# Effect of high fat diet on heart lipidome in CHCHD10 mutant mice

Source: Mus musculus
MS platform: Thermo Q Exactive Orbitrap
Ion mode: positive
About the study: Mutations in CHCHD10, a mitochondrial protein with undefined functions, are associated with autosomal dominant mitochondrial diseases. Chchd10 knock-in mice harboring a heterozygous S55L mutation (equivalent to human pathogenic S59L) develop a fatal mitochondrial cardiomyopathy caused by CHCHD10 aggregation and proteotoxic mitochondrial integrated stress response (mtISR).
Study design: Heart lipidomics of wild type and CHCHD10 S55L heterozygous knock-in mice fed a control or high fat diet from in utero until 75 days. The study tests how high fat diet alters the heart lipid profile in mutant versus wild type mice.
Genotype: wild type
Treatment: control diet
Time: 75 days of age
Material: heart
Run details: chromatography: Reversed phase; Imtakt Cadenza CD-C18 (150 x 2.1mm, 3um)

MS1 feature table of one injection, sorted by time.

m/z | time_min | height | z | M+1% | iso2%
738.4246 | 6.69 | 5.9e6 | 1 | 44 | 11
697.3604 | 6.69 | 3.6e6 | 1 | 40 | 10
724.4089 | 6.69 | 3.0e6 | 1 | 48 | 13
526.3131 | 6.69 | 2.6e6 | 1 | 28 | -
681.3419 | 6.69 | 2.0e6 | - | - | -
710.3934 | 6.69 | 1.1e6 | 1 | 43 | 9
597.3328 | 6.69 | 8.5e5 | 1 | 33 | -
792.4100 | 6.69 | 4.9e5 | 1 | 38 | -
619.3141 | 6.69 | 3.2e5 | - | - | -
659.2860 | 6.71 | 4.6e6 | 1 | 40 | 9
675.2602 | 6.71 | 4.4e6 | 1 | 38 | 13
374.3023 | 6.71 | 2.2e6 | 1 | 22 | -
335.2938 | 6.71 | 2.2e6 | 1 | 24 | -
397.3783 | 6.71 | 1.3e6 | 1 | 21 | -
696.3800 | 6.71 | 1.2e6 | - | - | -
700.3127 | 6.71 | 1.2e6 | 1 | 36 | -
548.2948 | 6.71 | 5.6e5 | 1 | 30 | -
581.2420 | 6.71 | 3.2e5 | - | - | -
396.3578 | 6.71 | 3.1e5 | - | - | -
390.2760 | 6.73 | 6.9e5 | - | - | -
453.4408 | 6.73 | 5.1e5 | 1 | 33 | -
358.3673 | 6.75 | 3.2e6 | 1 | 26 | 3
425.2656 | 6.77 | 3.1e6 | 1 | 27 | 5
441.2396 | 6.77 | 2.3e6 | 1 | 30 | 8
403.2838 | 6.77 | 1.3e6 | 1 | 32 | -
420.3102 | 6.77 | 1.2e6 | 1 | 24 | -
509.3019 | 6.77 | 1.2e6 | 1 | 29 | 6
504.3417 | 6.77 | 1.2e6 | 1 | 26 | -
528.3414 | 6.77 | 8.2e5 | 1 | 31 | -
487.3209 | 6.77 | 7.4e5 | 1 | 26 | -
357.2564 | 6.77 | 6.4e5 | 1 | 19 | -
525.2757 | 6.77 | 4.2e5 | 1 | 22 | -
623.3482 | 6.79 | 2.3e6 | 1 | 32 | 7
532.3367 | 6.79 | 2.2e6 | 1 | 28 | 5
645.3299 | 6.79 | 7.0e5 | 1 | 33 | -
548.3114 | 6.79 | 4.6e5 | 1 | 36 | -
504.4043 | 6.79 | 4.5e5 | 1 | 32 | -
324.2892 | 6.81 | 9.9e5 | 1 | 19 | -
574.3861 | 6.81 | 9.8e5 | 1 | 35 | 7
581.3588 | 6.83 | 9.2e5 | 1 | 34 | -
559.3769 | 6.85 | 5.0e5 | 1 | 37 | -
536.3705 | 6.89 | 2.5e6 | 1 | 33 | 6
558.3525 | 6.89 | 3.6e5 | 1 | 33 | -
513.3183 | 6.91 | 2.0e6 | 1 | 27 | 5
482.2614 | 6.91 | 1.9e6 | 1 | 23 | 4
875.5874 | 6.91 | 1.7e6 | 1 | 43 | 13
535.2999 | 6.91 | 1.6e6 | 1 | 23 | 5
341.3046 | 6.91 | 1.5e6 | 1 | 21 | -
650.4384 | 6.91 | 1.1e6 | 1 | 40 | 8
530.3580 | 6.91 | 1.0e6 | 1 | 34 | -
476.2537 | 6.91 | 9.7e5 | 1 | 24 | -
897.5693 | 6.91 | 9.2e5 | 1 | 49 | 16
570.4560 | 6.91 | 5.5e5 | 1 | 34 | -
919.5514 | 6.91 | 5.1e5 | 1 | 47 | 16
972.5900 | 6.91 | 4.3e5 | 1 | 59 | 18
557.2822 | 6.91 | 4.0e5 | 1 | 22 | -
950.6088 | 6.91 | 3.7e5 | 1 | 48 | -
498.2354 | 6.91 | 3.7e5 | 1 | 21 | -
546.3312 | 6.91 | 3.3e5 | 1 | 34 | -
495.3079 | 6.93 | 1.7e6 | 1 | 28 | -
477.2969 | 6.93 | 8.0e5 | 1 | 25 | -
314.3414 | 6.99 | 3.1e5 | 1 | 24 | -
535.3175 | 7.03 | 1.2e6 | 1 | 31 | 4
513.3357 | 7.03 | 9.6e5 | 1 | 32 | -
383.2722 | 7.03 | 6.4e5 | 1 | 26 | -
551.2916 | 7.03 | 3.8e5 | 1 | 27 | -
468.3079 | 7.05 | 1.7e6 | 1 | 25 | 4
490.2898 | 7.05 | 3.6e5 | 1 | 24 | -
486.2951 | 7.07 | 4.5e6 | 1 | 27 | 4
508.2772 | 7.07 | 1.5e6 | 1 | 25 | 4
494.3603 | 7.07 | 5.6e5 | 1 | 31 | -
927.6194 | 7.07 | 5.4e5 | 1 | 57 | 18
502.2688 | 7.07 | 4.5e5 | 1 | 27 | -
949.6008 | 7.07 | 3.5e5 | - | - | -
420.3315 | 7.11 | 5.5e5 | 1 | 30 | -
374.3027 | 7.11 | 3.7e5 | - | - | -
546.3528 | 7.17 | 2.6e6 | 1 | 30 | 4
482.4044 | 7.17 | 6.2e5 | - | - | -
562.3265 | 7.17 | 5.2e5 | 1 | 31 | -
511.3179 | 7.23 | 1.5e6 | 1 | 26 | -
489.3357 | 7.23 | 9.7e5 | 1 | 28 | -
359.2724 | 7.23 | 6.9e5 | 1 | 24 | -
527.2915 | 7.23 | 4.2e5 | 1 | 24 | -
270.3153 | 7.25 | 2.7e6 | 1 | 20 | 2
550.3868 | 7.27 | 2.8e6 | 1 | 32 | 6
494.3607 | 7.27 | 6.0e5 | 1 | 27 | -
916.6568 | 7.29 | 3.7e5 | 1 | 49 | 15
472.3994 | 7.31 | 2.3e6 | 1 | 29 | 5
480.4046 | 7.31 | 2.1e6 | 1 | 32 | -
327.3004 | 7.31 | 1.1e6 | 1 | 22 | -
377.2661 | 7.31 | 6.9e5 | 1 | 22 | -
423.4304 | 7.38 | 5.4e5 | 1 | 29 | -
498.4147 | 7.40 | 1.5e6 | 1 | 30 | -
537.3327 | 7.40 | 6.8e5 | - | - | -
371.1003 | 7.40 | 5.8e5 | - | - | -
354.3364 | 7.40 | 4.9e5 | - | - | -
385.2877 | 7.40 | 3.1e5 | - | - | -
872.6286 | 7.41 | 1.3e6 | 1 | 46 | 13
608.3919 | 7.41 | 1.2e6 | - | - | -
622.4077 | 7.41 | 8.6e5 | - | - | -
666.3096 | 7.41 | 6.8e5 | - | - | -
515.3527 | 7.41 | 6.0e5 | - | - | -
608.3236 | 7.43 | 1.0e6 | - | - | -
554.1755 | 7.43 | 1.0e6 | 1 | 40 | 28
355.0692 | 7.43 | 4.1e5 | - | - | -
506.3593 | 7.45 | 3.7e6 | 1 | 29 | -
1074.1895 | 7.45 | 1.3e6 | 2 | 170 | -
850.5211 | 7.45 | 7.3e5 | - | - | -
648.4226 | 7.45 | 6.7e5 | - | - | -
1077.7015 | 7.45 | 6.4e5 | - | - | -
1127.6739 | 7.45 | 5.9e5 | - | - | -
781.0571 | 7.45 | 5.6e5 | - | - | -
1070.2162 | 7.47 | 5.1e6 | 1 | 28 | -
808.0324 | 7.47 | 4.1e6 | 2 | 78 | -
805.0256 | 7.47 | 1.4e6 | 2 | 74 | -
1154.6915 | 7.47 | 1.2e6 | 1 | 75 | -
813.0106 | 7.47 | 1.0e6 | - | - | -
1137.7022 | 7.47 | 9.5e5 | - | - | -
550.8269 | 7.47 | 6.2e5 | 2 | 82 | -
812.5085 | 7.47 | 5.9e5 | 1 | 51 | 107
341.3145 | 7.47 | 3.1e5 | - | - | -
548.3582 | 7.49 | 4.6e6 | 1 | 18 | -
543.3416 | 7.49 | 1.8e6 | 2 | 76 | -
1005.6845 | 7.49 | 1.5e6 | 1 | 46 | -
1058.7192 | 7.49 | 1.4e6 | 2 | 86 | -
1112.2032 | 7.49 | 1.1e6 | 2 | 95 | -
1027.6671 | 7.49 | 1.0e6 | - | - | -
1109.6971 | 7.49 | 9.1e5 | - | - | -
1066.7068 | 7.49 | 7.9e5 | 2 | 147 | -
1100.6454 | 7.49 | 6.8e5 | 1 | 35 | -
554.3352 | 7.49 | 6.1e5 | - | - | -
568.3360 | 7.49 | 5.4e5 | - | - | -
524.0536 | 7.49 | 5.2e5 | - | - | -
1085.6881 | 7.51 | 5.0e6 | 1 | 56 | 25
482.3236 | 7.51 | 4.7e6 | 1 | 22 | -
564.3233 | 7.51 | 1.8e6 | 1 | 36 | -
341.3041 | 7.51 | 1.2e6 | - | - | -
546.3081 | 7.51 | 7.4e5 | - | - | -
552.3284 | 7.51 | 6.8e5 | 2 | 87 | -
1019.7002 | 7.51 | 4.2e5 | - | - | -
828.6025 | 7.53 | 2.5e6 | 1 | 46 | -
1073.7499 | 7.53 | 1.6e6 | 1 | 68 | -
679.4762 | 7.53 | 1.2e6 | - | - | -
487.2780 | 7.53 | 4.2e5 | - | - | -
806.0278 | 7.53 | 4.1e5 | - | - | -
626.2961 | 7.53 | 4.0e5 | - | - | -
506.3429 | 7.53 | 4.0e5 | - | - | -
614.3403 | 7.55 | 2.2e6 | 1 | 30 | -
374.3620 | 7.55 | 1.1e6 | - | - | -
851.0233 | 7.55 | 6.0e5 | - | - | -
733.4365 | 7.55 | 4.6e5 | - | - | -
588.3418 | 7.57 | 5.3e5 | - | - | -
687.2781 | 7.57 | 5.0e5 | - | - | -
630.3063 | 7.57 | 3.8e5 | - | - | -
631.3290 | 7.59 | 1.8e6 | 1 | 33 | -
572.3673 | 7.59 | 1.6e6 | 1 | 32 | -
666.3093 | 7.59 | 7.9e5 | - | - | -
604.3085 | 7.59 | 5.2e5 | - | - | -
647.3013 | 7.59 | 5.0e5 | - | - | -
582.4212 | 7.59 | 3.4e5 | - | - | -
649.3637 | 7.61 | 7.9e5 | 1 | 44 | -
784.5767 | 7.63 | 4.2e6 | 1 | 52 | 11
452.3128 | 7.65 | 7.9e5 | 1 | 29 | -
714.5346 | 7.65 | 5.0e5 | 1 | 37 | -
427.2817 | 7.65 | 4.9e5 | 1 | 34 | -
443.2551 | 7.65 | 4.8e5 | 1 | 33 | -
300.2893 | 7.67 | 1.0e6 | 1 | 19 | -
376.3180 | 7.73 | 1.6e6 | 1 | 25 | 3
399.3938 | 7.73 | 8.6e5 | 1 | 29 | -
1049.6496 | 7.73 | 4.2e5 | 1 | 53 | -
532.3365 | 7.73 | 3.1e5 | - | - | -
354.3360 | 7.75 | 4.4e6 | - | - | -
510.3548 | 7.75 | 8.7e5 | 1 | 32 | -
542.2609 | 7.75 | 5.6e5 | - | - | -
636.4226 | 7.75 | 4.6e5 | - | - | -
1030.5887 | 7.75 | 4.3e5 | - | - | -
395.3631 | 7.75 | 4.1e5 | 1 | 19 | -
518.3209 | 7.75 | 3.9e5 | 1 | 25 | -
594.2742 | 7.75 | 3.6e5 | - | - | -
694.4644 | 7.75 | 3.3e5 | 1 | 41 | -
1027.6679 | 7.77 | 2.5e6 | 1 | 58 | 18
650.4381 | 7.77 | 6.0e5 | 1 | 36 | -
854.5520 | 7.77 | 4.9e5 | - | - | -
1024.5750 | 7.77 | 4.7e5 | 1 | 46 | -
1020.5610 | 7.77 | 3.6e5 | 1 | 90 | -
540.4457 | 7.77 | 3.5e5 | - | - | -
1005.6860 | 7.78 | 3.6e6 | 1 | 55 | 22
670.5094 | 7.78 | 6.4e5 | 1 | 29 | -
392.2919 | 7.78 | 6.0e5 | - | - | -
1004.5955 | 7.78 | 4.7e5 | 1 | 46 | -
982.6130 | 7.78 | 3.5e5 | 2 | 105 | -
728.4852 | 7.78 | 3.1e5 | - | - | -
464.3129 | 7.80 | 6.5e6 | 1 | 26 | 5
341.3044 | 7.80 | 4.5e6 | 1 | 23 | 3
1007.6031 | 7.80 | 2.6e6 | 1 | 51 | 18
1001.5898 | 7.80 | 1.7e6 | 1 | 58 | 23
355.3395 | 7.80 | 1.1e6 | - | - | -
986.1226 | 7.80 | 9.4e5 | 1 | 27 | -
996.6107 | 7.80 | 6.4e5 | 2 | 89 | -
583.4437 | 7.80 | 6.2e5 | 1 | 37 | -
